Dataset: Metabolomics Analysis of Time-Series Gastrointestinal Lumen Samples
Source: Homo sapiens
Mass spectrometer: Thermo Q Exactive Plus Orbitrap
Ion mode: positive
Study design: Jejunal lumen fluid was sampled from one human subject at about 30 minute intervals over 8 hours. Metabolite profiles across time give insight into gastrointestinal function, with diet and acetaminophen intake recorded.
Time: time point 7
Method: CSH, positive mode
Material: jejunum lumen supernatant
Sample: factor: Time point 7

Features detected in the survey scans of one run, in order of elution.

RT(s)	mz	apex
296	509.4041	1.4e5
296	294.2441	1.4e5
296	304.2623	1.2e5
296	161.1331	1.2e5
296	744.5574	1.2e5
296	887.5665	1.1e5
296	257.2273	1.1e5
296	338.3431	6.4e5
296	288.9232	6.1e5
296	220.9351	2.9e5
296	278.8944	2.1e5
296	336.2523	1.6e5
296	386.3800	1.4e5
296	398.8991	1.4e5
296	422.3281	1.3e5
296	125.9868	1.3e5
296	598.5429	1.3e5
296	715.5771	9.8e4
297	298.2753	1.9e5
297	885.5506	1.6e5
297	158.1910	1.2e5
297	291.2442	1.1e5
297	241.1745	2.2e5
297	603.5374	2.7e5
297	696.5585	2.4e5
297	863.5676	1.4e5
298	216.9235	4.8e5
298	420.8866	2.8e5
298	880.5944	2.7e5
298	625.5535	2.0e5
298	196.1803	1.7e5
298	466.8869	1.4e5
298	746.5718	1.4e5
298	304.1786	1.4e5
298	416.3178	9.8e4
298	720.5568	4.5e5
298	411.3640	2.8e5
298	198.1968	1.4e5
298	608.8791	1.4e5
299	214.0308	6.3e5
299	534.4900	4.1e5
299	198.1775	2.7e5
299	754.5384	2.2e5
299	450.3596	1.2e5
299	438.3500	4.2e5
299	626.4843	3.1e5
299	598.4526	2.6e5
299	416.3660	1.2e5
299	563.4156	1.0e5
299	142.1596	1.0e5
300	603.4077	3.8e5
300	540.8916	1.8e5
300	318.2417	1.7e5
300	494.4131	1.6e5
300	225.2101	2.3e5
300	252.0467	1.1e5
301	1210.8164	1.0e5
301	1215.7728	1.5e5
301	456.8580	1.1e5
302	535.4376	2.9e5
302	580.4963	1.6e5
302	158.0199	1.0e5
302	598.8505	1.0e5
302	196.2208	1.0e5
302	198.1969	1.5e5
302	158.0353	1.4e5
303	214.1131	1.9e5
303	214.0645	1.4e5
303	1231.7469	1.3e5
303	727.5755	1.2e5
303	215.1058	1.0e5
303	429.2417	5.7e5
303	532.4722	4.4e5
303	510.4903	3.5e5
303	492.4794	1.9e5
303	237.0772	1.0e5
303	422.8837	9.5e4
303	418.3696	5.0e5
303	463.4278	2.9e5
303	217.1057	1.4e5
303	173.0792	9.6e4
304	472.9040	2.2e5
304	505.4749	1.1e5
304	808.5899	2.4e5
304	218.9207	1.8e5
305	722.5573	1.3e5
305	746.5720	1.2e5
305	168.1237	9.8e4
306	214.0643	1.3e5
306	122.0969	1.3e5
307	142.0043	3.7e5
307	799.5351	1.7e5
307	130.1618	1.1e5
307	197.1682	1.0e5
307	769.5559	1.6e5
307	842.5609	1.4e5
307	805.0554	1.3e5
307	816.6267	1.2e5
308	760.0644	4.0e5
308	848.5427	3.3e5
